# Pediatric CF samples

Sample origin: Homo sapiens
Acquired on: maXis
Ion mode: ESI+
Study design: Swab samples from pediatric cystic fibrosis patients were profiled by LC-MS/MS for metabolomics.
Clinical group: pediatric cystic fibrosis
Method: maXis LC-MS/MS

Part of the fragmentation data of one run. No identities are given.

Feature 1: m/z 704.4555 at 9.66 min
```text
315.0339 / 999
297.0217 / 941
313.0175 / 317
295.0052 / 289
365.1343 / 229
225.0361 / 215
267.0099 / 204
371.0937 / 178
651.3365 / 138
337.1047 / 137
```

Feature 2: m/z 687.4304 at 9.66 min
```text
297.0223 / 999
315.0317 / 596
316.0341 / 352
283.0053 / 303
211.0212 / 274
301.0149 / 264
229.0325 / 230
225.0347 / 221
251.0166 / 200
279.0088 / 184
```

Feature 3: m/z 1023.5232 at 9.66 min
```text
709.4114 / 999
710.4188 / 374
711.4190 / 139
707.4138 / 106
1019.7004 / 47
712.4556 / 47
709.5287 / 43
338.1483 / 41
1019.6416 / 36
710.4950 / 34
```

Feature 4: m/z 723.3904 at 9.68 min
```text
723.3918 / 999
337.1034 / 206
667.3268 / 202
721.4117 / 54
611.2669 / 53
668.3382 / 51
175.1317 / 27
593.2568 / 26
117.0876 / 21
599.4205 / 21
```

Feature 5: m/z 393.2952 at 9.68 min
```text
149.0197 / 999
150.0248 / 139
393.2984 / 132
121.0253 / 44
167.0319 / 30
149.0525 / 30
146.0985 / 24
```

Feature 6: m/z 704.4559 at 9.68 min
```text
337.1035 / 999
297.0223 / 979
315.0322 / 766
295.0058 / 373
365.1325 / 269
313.0178 / 247
225.0374 / 208
371.0943 / 199
267.0087 / 191
248.9996 / 165
```

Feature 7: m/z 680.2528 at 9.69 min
```text
365.1351 / 999
337.1006 / 513
366.1375 / 193
367.1370 / 73
339.1102 / 57
677.5256 / 35
338.1038 / 33
678.6002 / 32
291.2254 / 24
307.2613 / 24
```

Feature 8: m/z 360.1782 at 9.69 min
```text
105.0285 / 999
163.0723 / 635
106.0346 / 123
164.0766 / 79
105.0686 / 51
95.0811 / 40
162.9944 / 33
323.2777 / 31
287.0956 / 31
124.0725 / 30
```

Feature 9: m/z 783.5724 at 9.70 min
```text
393.2953 / 999
413.2645 / 574
394.2995 / 207
414.2686 / 142
175.1307 / 35
395.3022 / 32
117.0870 / 32
301.1376 / 28
233.1720 / 23
```

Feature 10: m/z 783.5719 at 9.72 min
```text
393.2960 / 999
413.2652 / 602
394.2972 / 279
414.2673 / 170
233.1747 / 66
175.1279 / 57
505.3325 / 51
117.0871 / 43
447.2942 / 40
563.3724 / 39
```

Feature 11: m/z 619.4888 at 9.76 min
```text
619.4907 / 999
617.4730 / 586
321.2390 / 319
319.2161 / 311
233.0765 / 211
601.4755 / 152
311.2949 / 123
125.0812 / 110
139.1467 / 106
241.1533 / 103
```

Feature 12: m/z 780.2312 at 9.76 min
```text
233.1731 / 999
175.1309 / 835
393.2930 / 832
117.0882 / 693
413.2641 / 663
157.1218 / 486
115.0712 / 425
447.2918 / 352
505.3302 / 319
563.3771 / 312
```

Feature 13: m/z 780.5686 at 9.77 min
```text
393.2957 / 999
233.1760 / 984
175.1291 / 946
413.2681 / 854
291.2151 / 589
157.1190 / 555
505.3309 / 450
679.4559 / 447
447.2940 / 399
215.1594 / 385
```

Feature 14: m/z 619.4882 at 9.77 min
```text
617.4785 / 999
619.4807 / 940
319.2262 / 270
333.1654 / 188
321.2306 / 187
311.2903 / 154
322.2365 / 152
336.1907 / 132
601.4788 / 123
277.1087 / 119
```

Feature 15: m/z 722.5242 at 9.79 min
```text
337.1048 / 999
115.0714 / 675
283.2633 / 657
117.0869 / 616
233.1721 / 609
563.3721 / 608
149.0572 / 578
505.3368 / 411
175.1311 / 402
447.2871 / 387
```

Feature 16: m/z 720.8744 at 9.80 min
```text
233.1706 / 999
175.1307 / 556
497.2713 / 441
283.2610 / 371
447.2871 / 311
505.3376 / 301
157.1182 / 288
234.1749 / 284
117.0879 / 243
349.2544 / 236
```

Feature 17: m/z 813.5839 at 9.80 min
```text
117.0867 / 999
813.5803 / 601
175.1292 / 549
389.2548 / 460
811.5735 / 401
186.1202 / 369
810.6910 / 362
244.1653 / 356
407.2984 / 353
233.1722 / 349
```

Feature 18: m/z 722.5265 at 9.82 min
```text
175.1292 / 999
233.1711 / 785
117.0869 / 700
337.1013 / 620
679.4590 / 505
157.1188 / 476
505.3325 / 463
283.2611 / 409
447.2944 / 391
389.2503 / 356
```

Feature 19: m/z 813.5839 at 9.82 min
```text
117.0877 / 999
175.1310 / 832
233.1716 / 780
447.2914 / 512
813.5853 / 507
389.2495 / 500
291.2117 / 378
215.1687 / 370
115.0688 / 363
811.5494 / 343
```

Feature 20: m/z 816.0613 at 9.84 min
```text
816.0618 / 999
813.6128 / 415
233.1731 / 390
621.4138 / 350
117.0879 / 350
563.3787 / 345
175.1292 / 342
186.1184 / 336
447.2926 / 332
679.4624 / 279
```

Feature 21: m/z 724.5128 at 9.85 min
```text
337.1021 / 999
233.1709 / 545
175.1286 / 502
117.0874 / 422
563.3771 / 390
505.3371 / 383
447.2939 / 362
186.1254 / 304
176.1337 / 238
621.4090 / 235
```

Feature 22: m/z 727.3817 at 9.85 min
```text
337.1029 / 999
338.1036 / 163
725.4946 / 156
725.8361 / 155
438.2937 / 129
725.5844 / 98
621.4126 / 92
389.2572 / 88
723.5161 / 84
467.3086 / 82
```

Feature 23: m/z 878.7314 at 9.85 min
```text
309.2779 / 999
878.7292 / 225
310.2813 / 173
133.0809 / 90
875.6480 / 80
612.4307 / 59
108.0837 / 58
209.1555 / 56
87.0467 / 50
187.1113 / 49
```

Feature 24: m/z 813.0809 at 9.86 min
```text
175.1291 / 999
233.1707 / 583
117.0868 / 521
389.2474 / 366
157.1185 / 353
273.1852 / 332
291.2130 / 275
447.2921 / 250
244.1630 / 237
813.0872 / 230
```

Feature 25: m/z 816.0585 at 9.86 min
```text
816.0567 / 999
813.5809 / 529
233.1706 / 342
117.0880 / 314
186.1221 / 303
814.0872 / 291
813.0822 / 252
505.3349 / 248
175.1294 / 246
273.1839 / 237
```

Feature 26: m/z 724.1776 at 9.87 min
```text
175.1309 / 999
233.1711 / 646
117.0872 / 535
186.1225 / 481
505.3392 / 436
447.2883 / 414
337.1046 / 405
563.3807 / 353
157.1172 / 341
87.0401 / 337
```

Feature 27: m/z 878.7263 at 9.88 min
```text
309.2772 / 999
310.2816 / 202
878.7224 / 173
175.1277 / 106
366.1415 / 83
135.1095 / 78
505.3295 / 77
535.3820 / 62
563.3835 / 59
133.0789 / 57
```

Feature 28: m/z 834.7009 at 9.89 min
```text
309.2780 / 999
834.6987 / 388
310.2785 / 200
177.1100 / 136
369.0094 / 128
465.3769 / 127
337.0957 / 125
831.5613 / 124
831.6592 / 99
491.3652 / 83
```

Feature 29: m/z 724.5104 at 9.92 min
```text
175.1305 / 999
233.1710 / 913
505.3352 / 800
563.3774 / 719
117.0866 / 663
447.2890 / 636
679.4520 / 574
157.1191 / 511
389.2516 / 502
621.4096 / 467
```

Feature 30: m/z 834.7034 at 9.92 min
```text
309.2779 / 999
323.0002 / 158
310.2777 / 140
365.1328 / 118
834.7043 / 102
492.3719 / 101
735.4033 / 85
127.1428 / 83
832.5521 / 81
453.1375 / 71
```

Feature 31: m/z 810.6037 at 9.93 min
```text
233.1726 / 999
175.1303 / 879
117.0872 / 676
157.1182 / 579
186.1205 / 562
808.6838 / 558
291.2143 / 535
244.1632 / 474
283.2616 / 467
115.0714 / 371
```

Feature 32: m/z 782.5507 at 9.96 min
```text
779.4589 / 999
365.1336 / 575
780.4587 / 567
117.0863 / 408
115.0719 / 402
175.1312 / 380
233.1718 / 331
447.2928 / 252
366.1425 / 232
337.0987 / 194
```

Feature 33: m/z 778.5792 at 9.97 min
```text
175.1299 / 999
117.0877 / 660
365.1335 / 521
233.1766 / 492
621.4300 / 296
337.1021 / 286
215.1563 / 285
447.2946 / 263
776.6364 / 249
679.4626 / 245
```

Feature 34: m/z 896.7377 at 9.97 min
```text
283.2612 / 999
896.7426 / 263
893.6891 / 183
284.2655 / 96
893.5042 / 93
321.2370 / 87
815.5744 / 82
351.2492 / 78
893.7458 / 77
894.6372 / 77
```

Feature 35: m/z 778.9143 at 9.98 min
```text
233.1696 / 999
337.1039 / 854
175.1285 / 668
365.1339 / 591
117.0874 / 482
349.2545 / 478
505.3355 / 424
776.5765 / 415
679.4644 / 318
447.3000 / 295
```

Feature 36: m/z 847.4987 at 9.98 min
```text
533.3812 / 999
534.3843 / 309
337.1002 / 105
365.1371 / 102
133.0851 / 68
845.5849 / 66
535.3961 / 62
845.6403 / 55
283.2726 / 48
157.1201 / 46
```

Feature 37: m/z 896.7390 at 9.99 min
```text
283.2598 / 999
896.7399 / 247
337.1049 / 181
133.0805 / 117
284.2659 / 98
412.2967 / 84
291.2125 / 79
177.1102 / 72
893.6961 / 67
285.2604 / 66
```

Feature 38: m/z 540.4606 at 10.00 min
```text
156.0979 / 999
138.0857 / 873
540.4562 / 533
154.0834 / 232
139.0677 / 227
522.4603 / 223
174.1127 / 203
110.0924 / 169
94.0666 / 164
108.0771 / 141
```

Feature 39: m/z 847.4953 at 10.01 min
```text
533.3740 / 999
534.3855 / 283
535.3863 / 276
845.6157 / 239
844.6254 / 221
845.6558 / 206
650.5828 / 203
845.5747 / 202
843.6663 / 168
175.1311 / 150
```

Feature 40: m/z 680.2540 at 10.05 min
```text
365.1338 / 999
337.1030 / 455
366.1392 / 181
338.1079 / 63
367.1412 / 46
677.5141 / 25
678.4987 / 23
678.5941 / 23
677.4633 / 22
```

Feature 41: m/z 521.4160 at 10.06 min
```text
521.4130 / 999
519.3967 / 245
321.2421 / 201
519.3372 / 128
235.1431 / 93
171.1388 / 91
253.1909 / 79
100.1067 / 77
459.4173 / 76
455.3341 / 68
```

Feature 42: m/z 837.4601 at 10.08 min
```text
837.4634 / 999
309.2771 / 425
835.4846 / 256
175.1306 / 169
117.0876 / 89
835.6991 / 86
233.1712 / 72
157.1202 / 64
310.2748 / 57
563.3734 / 46
```

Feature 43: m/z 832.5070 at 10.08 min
```text
309.2783 / 999
537.2692 / 694
639.3386 / 364
310.2819 / 249
407.1308 / 199
435.2068 / 171
337.1009 / 155
563.2927 / 143
640.3361 / 129
830.6201 / 129
```

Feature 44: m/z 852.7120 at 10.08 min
```text
283.2615 / 999
852.7039 / 206
284.2647 / 168
849.7198 / 83
109.1378 / 73
850.7051 / 68
849.5016 / 65
567.4614 / 61
849.6880 / 60
389.2494 / 56
```

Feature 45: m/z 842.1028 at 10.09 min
```text
175.1293 / 999
842.1030 / 701
215.1415 / 654
838.4652 / 628
233.1744 / 613
839.6436 / 607
117.0872 / 467
839.4611 / 438
186.1204 / 420
737.5051 / 386
```

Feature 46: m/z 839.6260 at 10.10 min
```text
837.4581 / 999
233.1732 / 314
175.1307 / 277
839.6351 / 232
117.0860 / 166
836.4801 / 142
273.1845 / 124
186.1226 / 116
215.1412 / 113
835.4773 / 95
```

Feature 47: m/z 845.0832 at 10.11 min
```text
845.0854 / 999
842.5990 / 559
842.1044 / 382
186.1202 / 333
447.2913 / 284
233.1736 / 266
273.1857 / 258
175.1310 / 253
117.0870 / 251
505.3346 / 229
```

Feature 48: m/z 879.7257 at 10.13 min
```text
309.2776 / 999
451.3527 / 373
469.3650 / 232
879.7323 / 196
310.2769 / 189
452.3637 / 156
471.3096 / 96
679.4540 / 88
177.1084 / 86
233.1686 / 79
```

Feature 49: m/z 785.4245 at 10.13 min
```text
471.3086 / 999
337.1031 / 745
365.1345 / 291
472.3114 / 242
783.5883 / 188
783.8810 / 134
338.1120 / 80
175.1325 / 78
438.2852 / 61
409.2618 / 56
```

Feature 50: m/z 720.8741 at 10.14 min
```text
175.1301 / 999
233.1720 / 915
283.2610 / 665
117.0861 / 578
505.3336 / 391
291.2181 / 359
157.1178 / 305
679.4598 / 293
563.3793 / 274
389.2499 / 260
```

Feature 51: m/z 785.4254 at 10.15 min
```text
337.1044 / 999
471.3069 / 991
365.1329 / 897
472.3091 / 560
783.6017 / 343
783.8635 / 336
366.1356 / 330
338.1058 / 236
260.2351 / 214
679.4612 / 199
```

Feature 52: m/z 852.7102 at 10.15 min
```text
283.2623 / 999
284.2641 / 279
852.7114 / 271
183.2076 / 152
850.6579 / 123
849.6929 / 118
135.1113 / 92
207.1450 / 86
850.5302 / 86
508.4247 / 80
```

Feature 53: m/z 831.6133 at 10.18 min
```text
233.1741 / 999
309.2767 / 897
829.6381 / 809
117.0865 / 639
175.1281 / 533
639.3433 / 524
291.2151 / 486
115.0713 / 479
337.1044 / 330
367.2687 / 310
```

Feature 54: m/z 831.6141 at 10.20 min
```text
309.2790 / 999
233.1706 / 859
829.6240 / 709
175.1290 / 699
117.0870 / 455
829.5571 / 440
563.3776 / 400
365.1361 / 396
639.3298 / 340
157.1172 / 331
```

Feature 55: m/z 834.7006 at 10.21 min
```text
309.2756 / 999
834.6920 / 176
117.0882 / 121
310.2794 / 100
233.1728 / 76
115.0725 / 69
519.3881 / 67
175.1313 / 61
831.5784 / 47
549.4131 / 44
```

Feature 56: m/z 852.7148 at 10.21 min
```text
283.2610 / 999
852.7087 / 194
284.2628 / 169
849.7018 / 94
850.6609 / 81
565.4172 / 79
850.7052 / 75
233.1728 / 67
141.1582 / 58
312.2956 / 55
```

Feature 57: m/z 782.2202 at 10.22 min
```text
365.1331 / 999
175.1320 / 468
337.1077 / 403
233.1755 / 387
157.1186 / 368
780.6451 / 305
505.3362 / 301
471.3380 / 286
737.4893 / 273
483.3515 / 271
```

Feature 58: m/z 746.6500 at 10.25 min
```text
309.2749 / 999
311.2879 / 251
310.2769 / 217
746.6414 / 142
743.5419 / 133
744.5446 / 127
133.0836 / 111
337.0981 / 102
365.1347 / 96
291.2287 / 90
```

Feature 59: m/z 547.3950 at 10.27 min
```text
547.3922 / 999
337.1032 / 245
233.0703 / 81
111.1121 / 66
111.0859 / 64
152.0900 / 62
133.0675 / 52
353.2031 / 51
339.1021 / 50
124.0828 / 48
```

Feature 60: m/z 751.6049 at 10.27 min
```text
751.6017 / 999
337.1001 / 552
749.6060 / 221
283.2584 / 220
311.2886 / 163
425.2848 / 123
748.5889 / 118
179.1052 / 112
105.0704 / 105
121.0972 / 105
```

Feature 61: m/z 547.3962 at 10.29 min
```text
547.3930 / 999
337.1012 / 449
193.1152 / 195
545.3781 / 169
178.1175 / 106
545.4221 / 91
233.0813 / 90
203.1711 / 85
249.1048 / 75
249.1435 / 73
```

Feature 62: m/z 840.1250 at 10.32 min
```text
157.1202 / 999
233.1736 / 952
175.1319 / 904
186.1205 / 874
836.7049 / 680
837.6368 / 501
273.1810 / 454
309.2760 / 418
837.7059 / 406
621.4159 / 396
```

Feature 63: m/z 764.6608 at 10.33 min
```text
283.2602 / 999
284.2643 / 166
764.6619 / 100
337.1036 / 64
117.0857 / 32
285.2675 / 25
149.1326 / 22
133.0819 / 21
761.5453 / 21
```

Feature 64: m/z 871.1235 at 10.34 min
```text
175.1285 / 999
233.1727 / 737
117.0877 / 684
871.1197 / 638
868.6901 / 606
157.1181 / 554
115.0698 / 527
868.6404 / 446
505.3289 / 439
291.2153 / 399
```

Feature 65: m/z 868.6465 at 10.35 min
```text
233.1723 / 999
117.0857 / 638
868.6462 / 533
175.1285 / 505
215.1416 / 413
447.2932 / 399
621.4136 / 385
291.2133 / 377
425.3071 / 345
679.4662 / 342
```

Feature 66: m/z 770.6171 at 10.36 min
```text
770.6251 / 999
337.1026 / 376
283.2600 / 154
397.3894 / 121
338.1028 / 116
284.2668 / 111
630.5488 / 108
767.6188 / 99
233.1719 / 96
705.4434 / 92
```

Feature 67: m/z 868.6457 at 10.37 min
```text
175.1298 / 999
117.0877 / 579
233.1727 / 550
868.6519 / 458
157.1193 / 376
291.2129 / 360
389.2520 / 338
447.2896 / 335
523.3836 / 335
407.3003 / 327
```

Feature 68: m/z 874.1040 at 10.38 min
```text
874.1014 / 999
871.6262 / 655
244.1655 / 517
157.1196 / 422
872.1299 / 404
871.1271 / 384
117.0881 / 357
302.2086 / 336
186.1218 / 304
175.1298 / 289
```

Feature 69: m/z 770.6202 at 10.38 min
```text
770.6179 / 999
337.1014 / 226
283.2575 / 137
767.5845 / 99
216.9216 / 89
284.2610 / 88
175.1257 / 78
768.6275 / 75
227.2005 / 75
203.1770 / 73
```

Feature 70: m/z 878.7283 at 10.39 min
```text
309.2738 / 999
878.7261 / 539
874.6117 / 475
310.2826 / 375
875.1064 / 360
875.6151 / 239
271.2624 / 207
175.1284 / 202
233.1718 / 189
157.1198 / 177
```

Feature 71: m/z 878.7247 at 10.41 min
```text
309.2771 / 999
874.6046 / 858
875.1011 / 522
878.7239 / 494
875.6029 / 464
874.0905 / 301
310.2826 / 193
175.1327 / 171
215.1449 / 144
337.0981 / 131
```

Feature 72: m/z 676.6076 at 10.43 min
```text
365.1344 / 999
337.1030 / 450
283.2604 / 391
366.1358 / 136
284.2630 / 52
285.2684 / 48
199.1665 / 26
673.4832 / 25
338.1063 / 24
365.1930 / 23
```

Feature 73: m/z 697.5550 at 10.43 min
```text
697.5570 / 999
695.5430 / 647
695.4818 / 141
387.2471 / 109
630.5356 / 95
195.1268 / 90
111.0825 / 79
220.0773 / 70
303.1519 / 67
300.2614 / 64
```

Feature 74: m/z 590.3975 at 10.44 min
```text
587.5569 / 999
590.3984 / 894
447.2921 / 583
389.2491 / 508
117.0889 / 445
505.3305 / 442
317.1727 / 391
588.4249 / 386
313.1985 / 383
563.3734 / 362
```

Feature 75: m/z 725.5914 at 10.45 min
```text
725.5915 / 999
233.1723 / 245
447.2910 / 183
505.3319 / 182
389.2474 / 176
175.1302 / 124
117.0866 / 113
283.2568 / 101
563.3777 / 98
409.7708 / 92
```

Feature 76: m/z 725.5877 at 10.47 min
```text
725.5887 / 999
233.1716 / 115
175.1324 / 105
505.3390 / 99
186.1232 / 96
563.3723 / 90
157.1168 / 89
679.4535 / 89
389.2489 / 87
117.0886 / 84
```

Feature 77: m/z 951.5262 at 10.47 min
```text
951.5303 / 999
949.5534 / 255
949.7212 / 124
874.0975 / 110
145.1080 / 77
226.9482 / 72
337.1007 / 61
437.3717 / 60
339.0246 / 60
567.1723 / 59
```

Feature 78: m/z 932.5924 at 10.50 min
```text
413.0336 / 999
525.1595 / 906
395.0240 / 703
469.1002 / 585
467.0816 / 435
523.1428 / 382
526.1644 / 379
655.2929 / 365
711.3550 / 331
841.5024 / 331
```

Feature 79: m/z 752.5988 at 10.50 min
```text
752.6088 / 999
227.1987 / 905
750.5532 / 287
228.2023 / 222
749.6014 / 176
365.1308 / 134
749.5465 / 126
311.2829 / 106
216.9145 / 103
255.1228 / 97
```

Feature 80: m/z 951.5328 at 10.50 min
```text
951.5353 / 999
949.5445 / 445
226.9478 / 114
947.5454 / 99
948.7661 / 91
948.6717 / 88
874.1047 / 87
261.1439 / 68
949.7245 / 68
259.2039 / 66
```

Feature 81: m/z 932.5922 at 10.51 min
```text
395.0223 / 999
413.0338 / 803
469.0973 / 644
525.1590 / 521
393.0057 / 212
467.0808 / 196
655.2972 / 195
411.0232 / 193
526.1601 / 190
581.2219 / 185
```

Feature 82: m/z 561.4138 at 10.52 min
```text
561.4094 / 999
559.5193 / 550
255.2249 / 118
227.1958 / 101
559.3866 / 75
124.0881 / 65
163.0821 / 52
127.0767 / 48
191.1051 / 48
491.4630 / 44
```

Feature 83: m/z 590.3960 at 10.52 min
```text
587.5519 / 999
590.3980 / 995
587.4290 / 928
563.3754 / 607
447.2855 / 553
588.5511 / 527
588.4232 / 466
317.1684 / 451
307.1901 / 433
400.2598 / 415
```

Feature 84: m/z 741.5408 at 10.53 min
```text
117.0884 / 999
175.1308 / 425
738.5480 / 383
233.1753 / 368
505.3381 / 366
115.0741 / 339
739.5612 / 336
456.3141 / 293
621.4080 / 278
425.3112 / 239
```

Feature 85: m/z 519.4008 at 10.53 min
```text
235.1271 / 999
233.1139 / 367
519.4012 / 366
517.3831 / 197
236.1301 / 126
237.1321 / 87
305.2426 / 84
91.0507 / 84
234.1176 / 83
99.0379 / 65
```

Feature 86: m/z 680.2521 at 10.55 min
```text
365.1337 / 999
337.1024 / 457
366.1382 / 207
283.2588 / 103
338.1029 / 82
367.1364 / 32
284.2647 / 31
677.4827 / 24
```

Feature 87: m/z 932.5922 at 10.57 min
```text
413.0342 / 999
525.1584 / 996
395.0219 / 983
469.0956 / 835
526.1575 / 410
711.3613 / 300
581.2252 / 261
414.0444 / 250
655.2958 / 234
396.0210 / 209
```

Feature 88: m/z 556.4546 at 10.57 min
```text
209.1134 / 999
167.1022 / 276
521.4237 / 242
191.1021 / 175
275.1250 / 166
109.0972 / 127
149.0923 / 103
299.1622 / 89
145.0984 / 76
154.1169 / 75
```

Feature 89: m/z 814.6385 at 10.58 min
```text
814.6432 / 999
634.5714 / 695
635.5746 / 391
531.4279 / 343
812.5999 / 317
811.6248 / 251
356.3469 / 240
175.1356 / 237
199.1670 / 230
285.2598 / 230
```

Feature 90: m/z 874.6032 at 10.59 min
```text
561.4089 / 999
874.6092 / 882
871.1241 / 505
871.6282 / 499
186.1190 / 456
563.3784 / 385
679.4552 / 371
872.1333 / 358
117.0888 / 301
175.1315 / 299
```

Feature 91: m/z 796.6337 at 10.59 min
```text
796.6417 / 999
310.2788 / 262
117.0886 / 156
309.2724 / 147
97.0613 / 129
233.1712 / 121
657.4911 / 116
337.0998 / 97
794.5275 / 94
455.3213 / 88
```

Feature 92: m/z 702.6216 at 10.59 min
```text
309.2767 / 999
365.1346 / 462
310.2803 / 250
311.2907 / 244
387.2497 / 161
700.5585 / 140
417.2212 / 132
699.5412 / 108
700.5068 / 100
388.2610 / 85
```

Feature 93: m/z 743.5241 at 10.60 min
```text
309.2773 / 999
741.5813 / 312
175.1307 / 271
117.0870 / 214
157.1217 / 153
397.3803 / 151
737.5120 / 148
247.8271 / 145
310.2796 / 144
291.2107 / 135
```

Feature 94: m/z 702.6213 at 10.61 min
```text
309.2771 / 999
365.1337 / 222
310.2789 / 199
699.5585 / 141
387.2480 / 128
311.2892 / 96
699.4777 / 76
417.2186 / 69
700.5704 / 68
299.0594 / 49
```

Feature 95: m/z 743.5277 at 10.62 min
```text
309.2767 / 999
741.5689 / 315
117.0884 / 300
438.7863 / 225
186.1221 / 185
233.1717 / 160
175.1323 / 149
291.2139 / 147
737.4874 / 139
621.4198 / 121
```

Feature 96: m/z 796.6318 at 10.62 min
```text
796.6309 / 999
233.1783 / 170
311.2906 / 139
117.0860 / 136
175.1290 / 130
680.4564 / 92
309.2769 / 84
407.3007 / 84
793.5615 / 84
794.6476 / 75
```

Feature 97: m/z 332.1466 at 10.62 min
```text
149.0559 / 999
105.0292 / 775
150.0618 / 132
240.2625 / 74
250.1805 / 51
151.0567 / 46
106.0489 / 45
91.0511 / 44
190.1036 / 41
105.0705 / 32
```

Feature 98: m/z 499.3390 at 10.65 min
```text
499.3337 / 999
365.1395 / 138
243.1336 / 81
191.0664 / 77
497.4672 / 77
325.2527 / 69
377.2133 / 63
441.2140 / 60
313.3181 / 55
153.0856 / 54
```

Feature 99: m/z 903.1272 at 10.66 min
```text
903.1185 / 999
900.6403 / 804
900.1495 / 408
233.1730 / 317
899.6873 / 306
795.5385 / 286
215.1440 / 283
244.1617 / 281
175.1302 / 281
117.0889 / 275
```

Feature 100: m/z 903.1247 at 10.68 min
```text
903.1207 / 999
900.6517 / 605
900.1518 / 391
215.1427 / 311
175.1294 / 291
737.4974 / 246
901.1431 / 221
795.5408 / 215
273.1865 / 211
186.1207 / 201
```
